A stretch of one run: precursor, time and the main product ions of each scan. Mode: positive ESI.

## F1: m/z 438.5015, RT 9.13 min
big peaks (>33%): 438.501 | small peaks (<8%): 158.961,165.088,168.941,173.079,185.130,186.220,194.010,195.057,211.075,214.253,227.956,242.288,242.933,243.057,253.882,329.074,372.171,432.321

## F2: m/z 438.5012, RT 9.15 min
big peaks (>33%): 438.501 | mid-size peaks (8-33%): 174.949,214.253 | small peaks (<8%): 173.074,177.098,216.267,233.086,234.023,238.935,242.282,242.303,244.290,249.154,323.198,325.140,368.284,368.319,371.177,435.825,436.066,436.532,436.902

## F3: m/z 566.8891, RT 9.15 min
big peaks (>33%): 158.964,226.949 | mid-size peaks (8-33%): 95.084,107.081,109.102,119.085,139.112,142.936,143.086,145.097,157.107,159.119,161.103,163.113,171.113,173.082,173.130,187.151,196.124,200.157,329.172,338.268,339.254,362.933,409.435,476.366,513.360,532.354

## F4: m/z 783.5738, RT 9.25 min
big peaks (>33%): 393.295,394.293,413.262 | mid-size peaks (8-33%): 171.004,200.951,228.957,242.960,310.920,336.935,348.204,375.942,378.913,388.797,393.034,393.082,395.310,398.876,409.269,414.268,417.996,447.895,454.285,498.912,514.882,649.271,650.279,650.891,717.468

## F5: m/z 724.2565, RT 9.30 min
big peaks (>33%): 683.228,684.236,685.237 | mid-size peaks (8-33%): 158.961,200.956,226.953,521.320,588.229,672.952,686.229,721.510 | small peaks (<8%): 227.951,276.921,314.842,385.228,386.248,401.198,454.202,472.901,529.096,610.903,668.776,683.099,684.129,685.368,685.434,716.555,721.571

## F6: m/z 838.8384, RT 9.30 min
big peaks (>33%): 226.952,362.928,430.914,498.905 | mid-size peaks (8-33%): 91.108,124.053,158.956,216.917,362.969,369.329,393.297,394.304,413.259,431.914,469.924,488.926,490.843,563.123,566.884,568.804,587.346,595.278,692.845,711.136,724.831,766.317,767.508,823.303

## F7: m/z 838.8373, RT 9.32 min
big peaks (>33%): 226.950,362.924,430.917,498.902 | mid-size peaks (8-33%): 146.971,158.968,200.946,219.110,294.940,362.748,364.932,401.925,429.858,430.849,431.924,432.935,447.902,450.209,457.340,499.902,563.824,566.896,567.900,592.050,653.122,660.779,767.576,836.585

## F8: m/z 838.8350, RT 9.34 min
big peaks (>33%): 226.948,362.926,430.918 | mid-size peaks (8-33%): 158.963,184.073,227.965,235.133,280.901,294.942,310.926,335.051,336.930,393.283,432.930,462.860,472.929,477.371,490.889,500.896,566.889,602.850,617.311,634.895,768.497,770.498,791.452,835.542,836.497

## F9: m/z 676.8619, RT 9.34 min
big peaks (>33%): 226.951,336.928,404.911,472.899 | mid-size peaks (8-33%): 200.950,212.990,227.953,268.934,269.936,270.972,305.000,393.303,394.290,404.304,405.909,406.943,435.306,469.921,474.844,474.922,540.888,540.943,616.145,650.839,673.341,673.589,674.518,675.298

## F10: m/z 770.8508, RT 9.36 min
big peaks (>33%): 226.950,362.926,430.914 | mid-size peaks (8-33%): 158.964,200.952,209.102,227.962,228.949,277.178,294.949,301.137,363.207,365.966,369.347,395.256,399.215,420.895,430.689,431.859,535.344,540.911,566.892,569.857,625.867,635.251,702.863,708.844,728.831

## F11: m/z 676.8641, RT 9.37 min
big peaks (>33%): 336.925,404.914,472.897 | mid-size peaks (8-33%): 158.966,159.969,164.923,200.950,201.963,226.989,228.947,270.982,277.175,362.938,377.218,387.131,393.304,401.943,408.401,437.194,473.905,474.955,540.879,542.910,584.882,609.387,673.244,674.458,675.275

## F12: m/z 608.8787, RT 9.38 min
big peaks (>33%): 200.951,226.948,336.925 | mid-size peaks (8-33%): 130.986,135.007,158.966,167.080,197.965,198.949,219.067,230.926,242.924,243.930,265.963,266.964,268.936,307.917,320.857,337.692,339.094,343.904,390.862,405.275,442.915,476.900,594.574,606.528,607.293

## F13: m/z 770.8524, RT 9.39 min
big peaks (>33%): 226.954,294.942,362.926,430.908 | mid-size peaks (8-33%): 158.964,296.953,332.232,353.058,364.940,367.427,372.215,402.240,404.902,413.250,413.258,421.893,426.311,447.900,491.888,504.852,511.487,552.369,597.329,600.851,630.458,683.478,703.224,767.561

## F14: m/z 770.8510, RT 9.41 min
big peaks (>33%): 226.952,362.925,430.913,498.899 | mid-size peaks (8-33%): 158.963,227.951,265.980,294.934,379.931,383.208,413.260,431.922,432.917,481.803,496.899,498.986,499.898,563.837,566.834,566.898,566.971,567.905,619.816,634.883,666.850,702.864,705.741,764.861

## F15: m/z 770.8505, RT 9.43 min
big peaks (>33%): 158.963,226.952,362.928 | mid-size peaks (8-33%): 200.953,227.948,294.938,331.257,333.245,338.929,363.931,399.192,401.306,404.916,430.907,431.897,463.205,488.856,491.266,498.907,502.936,511.133,519.280,556.845,573.862,608.883,634.808,718.859,768.551

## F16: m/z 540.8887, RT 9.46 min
big peaks (>33%): 200.951 | mid-size peaks (8-33%): 129.985,270.313,475.387,507.309 | small peaks (<8%): 135.002,158.961,161.184,175.950,201.954,226.952,228.951,229.989,242.924,310.936,334.957,336.934,379.901,409.193,504.198,537.620,538.576,539.301

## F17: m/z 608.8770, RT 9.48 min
big peaks (>33%): 200.951 | mid-size peaks (8-33%): 135.013,139.135,158.965,201.961,265.955,268.951,310.926,336.932,362.918,375.823,404.908,541.331,549.353 | small peaks (<8%): 174.948,226.950,242.229,243.948,244.912,268.937,270.970,334.963,338.920,409.281,447.902,450.872,499.435,591.237

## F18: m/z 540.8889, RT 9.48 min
big peaks (>33%): 200.950 | mid-size peaks (8-33%): 107.966,132.988,158.964,219.130,226.944,226.965,243.935,252.878,259.055,265.897,265.965,271.157,311.267,311.920,335.142,336.924,344.150,410.841,434.836,439.209,455.426,466.291,473.314,538.293,538.390,538.588,539.263

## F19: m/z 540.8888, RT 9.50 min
big peaks (>33%): 200.952 | mid-size peaks (8-33%): 129.985,184.881,197.972,203.068,218.948,219.092,224.910,226.954,230.937,249.113,249.189,252.875,258.181,268.934,288.153,295.154,298.243,310.930,336.915,336.981,538.262 | small peaks (<8%): 158.963,195.096,295.192,371.235,530.680,538.433

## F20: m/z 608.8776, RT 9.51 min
big peaks (>33%): 200.952,336.929 | mid-size peaks (8-33%): 101.059,159.971,202.960,226.950,228.948,241.159,249.110,266.956,268.939,310.930,340.916,362.926,378.926,401.955,404.913,407.199,431.193,441.168,471.195,509.332,591.393,605.418,606.408,606.426,606.531,607.202

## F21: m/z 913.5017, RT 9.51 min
big peaks (>33%): 226.949,845.519,911.575 | mid-size peaks (8-33%): 158.960,242.924,362.921,366.922,404.931,417.911,430.903,438.218,487.843,504.864,566.853,576.852,583.862,651.872,679.232,685.168,709.829,770.856,791.805,840.775,846.528,847.510,850.503,867.456,910.657

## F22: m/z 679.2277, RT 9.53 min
big peaks (>33%): 200.952,679.229 | mid-size peaks (8-33%): 136.001,158.961,226.951,228.958,268.943,293.100,294.943,336.925,337.863,337.929,358.144,362.920,420.920,446.915,474.386,495.226,514.878,535.253,540.881,593.507,600.285,601.299,603.224,611.225,619.192,677.475

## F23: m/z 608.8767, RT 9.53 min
big peaks (>33%): 200.951 | mid-size peaks (8-33%): 158.965,201.059,226.951,232.893,243.943,266.996,336.931,394.304,583.042,605.430 | small peaks (<8%): 174.947,201.958,202.961,242.918,252.873,310.917,336.968,340.000,363.937,366.943,377.103,405.924,433.367,448.912,471.240,551.831,606.372

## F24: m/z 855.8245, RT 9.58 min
big peaks (>33%): 226.953,362.925 | mid-size peaks (8-33%): 158.962,200.949,242.918,255.980,310.923,336.930,369.336,404.906,430.914,431.945,446.894,447.909,474.909,481.210,489.282,499.921,515.897,540.892,556.852,581.311,582.888,583.909,584.890,605.898,629.201,744.853

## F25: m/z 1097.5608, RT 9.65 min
big peaks (>33%): 226.951,961.589,962.603 | mid-size peaks (8-33%): 158.961,227.951,265.968,294.944,362.934,434.874,486.946,489.875,498.907,556.903,566.886,568.892,592.825,624.895,722.482,822.523,855.827,879.446,894.828,930.091,948.818,961.995,963.572,1046.830,1081.092

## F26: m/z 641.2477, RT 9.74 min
big peaks (>33%): 641.250 | mid-size peaks (8-33%): 138.062,226.983,242.075,244.978,265.962,321.177,328.996,362.921,372.164,388.276,458.222,545.246,546.294,580.276,581.240,582.240,606.283,606.781,639.393 | small peaks (<8%): 200.953,218.922,226.954,244.835,283.268,378.922,513.361,583.229

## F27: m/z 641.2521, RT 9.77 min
big peaks (>33%): 226.949,641.248 | mid-size peaks (8-33%): 103.866,106.951,158.958,174.952,200.953,207.092,214.041,216.925,232.901,242.930,243.944,265.953,284.137,294.932,304.962,336.930,352.890,367.098,378.925,463.877,469.914,519.362,573.860,581.236,595.063,639.392

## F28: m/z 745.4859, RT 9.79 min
big peaks (>33%): 200.952,226.950,336.924,404.910,745.486 | mid-size peaks (8-33%): 129.989,158.963,160.964,265.965,270.970,294.949,298.909,327.119,375.936,402.935,409.203,414.263,430.904,430.928,447.923,459.938,472.901,473.845,497.306,510.885,579.884,635.871,742.609

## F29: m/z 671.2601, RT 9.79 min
big peaks (>33%): 226.951,362.924,581.206,639.232,671.256 | mid-size peaks (8-33%): 158.962,158.980,264.927,265.966,294.929,317.065,328.918,364.924,430.913,505.166,506.872,570.229,579.210,607.196,608.225,609.246,609.453,637.307,640.229,641.232,642.235,669.517,669.672

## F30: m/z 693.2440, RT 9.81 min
big peaks (>33%): 200.946,226.949,693.236 | mid-size peaks (8-33%): 158.961,216.919,230.930,243.950,265.962,284.905,323.146,333.292,336.931,353.919,354.964,355.167,362.954,366.909,404.905,420.885,430.921,472.893,474.873,481.185,502.917,561.159,638.276,662.216,668.425

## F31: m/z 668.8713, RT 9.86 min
big peaks (>33%): 226.953,430.918 | mid-size peaks (8-33%): 128.951,134.065,158.965,227.957,228.956,242.915,294.942,324.199,336.932,362.925,363.918,377.270,396.896,420.859,462.866,467.214,488.813,499.896,500.888,566.899,567.918,597.461,613.262,636.424,639.232,667.249

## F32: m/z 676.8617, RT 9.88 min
big peaks (>33%): 200.951,226.953,336.931 | mid-size peaks (8-33%): 158.964,197.975,201.955,226.990,243.135,243.947,268.945,270.982,287.229,311.924,337.931,338.929,362.922,363.933,365.256,375.293,404.911,430.889,466.530,521.143,554.865,573.861,582.874,595.409,640.940

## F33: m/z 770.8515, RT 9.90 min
big peaks (>33%): 226.952,362.926 | mid-size peaks (8-33%): 158.964,294.943,430.913,548.292,702.855 | small peaks (<8%): 148.983,173.082,180.085,183.008,196.082,228.954,242.924,249.158,273.029,335.183,363.933,397.229,408.880,431.919,498.892,502.890,514.874,566.883,703.878,706.504,728.816

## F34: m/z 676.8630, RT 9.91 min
big peaks (>33%): 200.952,226.948,336.926,404.913,472.910 | mid-size peaks (8-33%): 129.988,158.965,221.974,242.918,247.133,265.963,270.984,305.140,307.184,338.930,339.988,362.927,379.927,403.042,430.910,469.953,473.915,519.145,529.109,529.370,540.887,566.895,650.870

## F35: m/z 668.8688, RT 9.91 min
big peaks (>33%): 226.952,362.922,430.918 | mid-size peaks (8-33%): 158.962,212.175,227.947,260.898,270.984,294.942,302.147,326.891,363.925,378.917,395.071,422.882,427.285,437.182,440.947,446.914,464.889,481.176,498.913,566.885,567.921,570.960,598.408,625.390,634.857

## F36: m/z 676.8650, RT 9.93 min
big peaks (>33%): 200.951,226.949,336.924 | mid-size peaks (8-33%): 172.114,265.959,340.118,362.923,364.918,404.909,415.776,472.894,516.840,623.367 | small peaks (<8%): 158.963,164.077,243.937,249.109,272.968,299.125,310.939,311.178,337.929,363.927,430.936,519.259,566.230,591.434,592.499

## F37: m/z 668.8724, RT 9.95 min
big peaks (>33%): 226.948,430.904,498.901 | mid-size peaks (8-33%): 158.963,199.057,284.900,299.921,327.083,332.951,362.927,393.282,395.258,404.903,433.342,462.871,463.882,466.213,472.898,473.014,474.131,533.459,566.887,570.881,585.481,620.419,634.879,638.851,666.435

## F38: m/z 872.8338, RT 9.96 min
big peaks (>33%): 226.948,362.934,430.908 | mid-size peaks (8-33%): 158.965,242.928,254.938,294.951,363.930,447.892,467.550,469.924,499.910,531.893,532.848,566.880,582.869,599.047,650.884,652.850,668.869,734.841,737.189,738.450,772.892,774.836,792.289,813.759,870.548

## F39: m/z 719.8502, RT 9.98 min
big peaks (>33%): 226.951 | mid-size peaks (8-33%): 137.098,158.960,174.932,200.951,218.918,227.951,242.898,242.929,265.964,266.962,294.942,336.926,362.924,378.912,385.229,386.789,419.151,435.890,447.908,467.520,498.897,524.288,527.231,540.872,560.892,673.102,717.501

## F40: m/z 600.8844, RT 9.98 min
big peaks (>33%): 226.950,362.925 | mid-size peaks (8-33%): 135.048,158.963,201.951,227.949,244.943,258.904,294.938,313.126,328.886,333.195,336.924,400.220,406.908,430.910,432.908,465.199,465.990,466.207,530.948,534.389,557.865,560.883,565.781,566.809,566.889,591.279

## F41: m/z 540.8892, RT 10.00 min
big peaks (>33%): 200.951 | mid-size peaks (8-33%): 129.987,135.001,158.962,201.953,226.950,243.939,250.886,254.880,265.970,310.924,378.898,400.173,471.161,539.352 | small peaks (<8%): 175.954,184.879,232.905,257.080,284.311,294.929,336.924,363.090,468.861,488.841,497.393,537.394,539.273

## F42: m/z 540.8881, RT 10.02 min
big peaks (>33%): 200.952,265.958 | mid-size peaks (8-33%): 158.910,158.962,197.972,226.950,236.945,242.920,242.948,243.932,259.189,266.978,277.141,277.184,294.859,294.938,336.940,352.910,366.895,381.259,432.941,437.296,539.328 | small peaks (<8%): 129.989,201.090,216.929,385.171,471.263

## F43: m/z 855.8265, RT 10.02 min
big peaks (>33%): 226.951,378.894,430.911,447.903 | mid-size peaks (8-33%): 90.977,174.938,200.955,232.910,234.913,242.925,264.872,266.962,325.287,378.908,378.918,404.914,406.953,432.941,443.926,445.181,446.902,450.990,536.798,566.888,582.875,608.873,618.899,667.856

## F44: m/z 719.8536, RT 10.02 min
big peaks (>33%): 158.965,226.949,242.930,243.939,310.928 | mid-size peaks (8-33%): 164.922,174.946,200.947,227.957,244.878,265.974,289.173,294.939,362.924,378.897,379.915,381.823,446.887,447.876,461.250,498.898,557.880,608.875,634.889,649.429,651.302,652.412,697.095

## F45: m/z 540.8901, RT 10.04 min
big peaks (>33%): 200.953 | mid-size peaks (8-33%): 120.012,144.935,158.965,159.032,173.078,197.979,201.956,226.953,227.942,240.940,244.979,252.873,277.136,285.239,296.888,298.939,301.214,310.927,311.922,425.231,472.771,537.641,538.269,539.359 | small peaks (<8%): 265.967,268.945,484.321

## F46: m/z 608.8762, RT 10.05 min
big peaks (>33%): 200.954 | mid-size peaks (8-33%): 158.963,197.975,226.950,265.966,270.979,281.136,321.856,329.260,336.933,466.522,472.897 | small peaks (<8%): 121.059,135.049,137.052,228.952,242.937,253.868,267.979,268.935,312.988,371.183,404.907,447.955,475.419,570.862,585.038,588.968

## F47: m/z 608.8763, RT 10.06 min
big peaks (>33%): 200.953,226.949 | mid-size peaks (8-33%): 129.984,132.961,142.944,147.116,158.963,201.955,242.924,243.942,249.152,265.963,268.941,269.960,336.925,353.275,472.995 | small peaks (<8%): 123.924,135.002,263.124,270.975,283.265,329.238,337.852,378.883,404.918,405.234,446.892

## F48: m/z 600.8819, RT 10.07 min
big peaks (>33%): 226.951,430.915 | mid-size peaks (8-33%): 158.966,200.944,227.957,228.964,242.924,243.949,278.821,284.815,293.137,294.953,326.893,327.907,337.925,352.908,361.268,362.925,397.257,400.807,405.907,502.864,533.320,557.008,566.881,567.892,573.865,597.887

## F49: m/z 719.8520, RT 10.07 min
big peaks (>33%): 226.952,243.941 | mid-size peaks (8-33%): 158.964,216.924,223.085,238.994,242.934,258.899,295.096,310.940,311.929,314.302,336.926,347.248,348.953,362.932,379.902,383.873,420.883,430.910,442.901,447.922,469.940,481.172,533.876,653.511,691.487,717.335

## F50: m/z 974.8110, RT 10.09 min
big peaks (>33%): 226.951,430.914,498.903,566.888,634.878,702.865 | mid-size peaks (8-33%): 90.976,112.902,158.963,200.950,362.921,378.894,431.917,460.923,463.876,499.885,540.893,566.020,567.186,567.883,569.373,635.881,706.842,723.233,770.870,772.355,774.358,909.758

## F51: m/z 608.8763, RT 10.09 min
big peaks (>33%): 200.951,226.953 | mid-size peaks (8-33%): 106.953,123.042,129.985,135.000,158.965,197.976,201.946,203.068,227.143,242.939,243.940,252.882,265.949,268.999,269.986,270.997,283.269,338.961,369.849,379.910,411.201,430.921,437.231,514.884,566.816,606.561

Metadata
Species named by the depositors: Scleractinia
Instrument: maXis
Preparation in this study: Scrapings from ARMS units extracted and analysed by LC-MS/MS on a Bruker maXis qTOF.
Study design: Scrapings from autonomous reef monitoring structures (ARMS) deployed around Papua New Guinea along a known pH gradient were profiled by LC-MS. The study aims to relate the metabolomes of the reef communities to the pH gradient.
Run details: material: ARMS unit scrapings; method: maXis qTOF LC-MS; setting: coral reef with pH gradient, Papua New Guinea
Dataset: Papua New Guinea pH gradient ARMS
Tags: marine, coral, ARMS
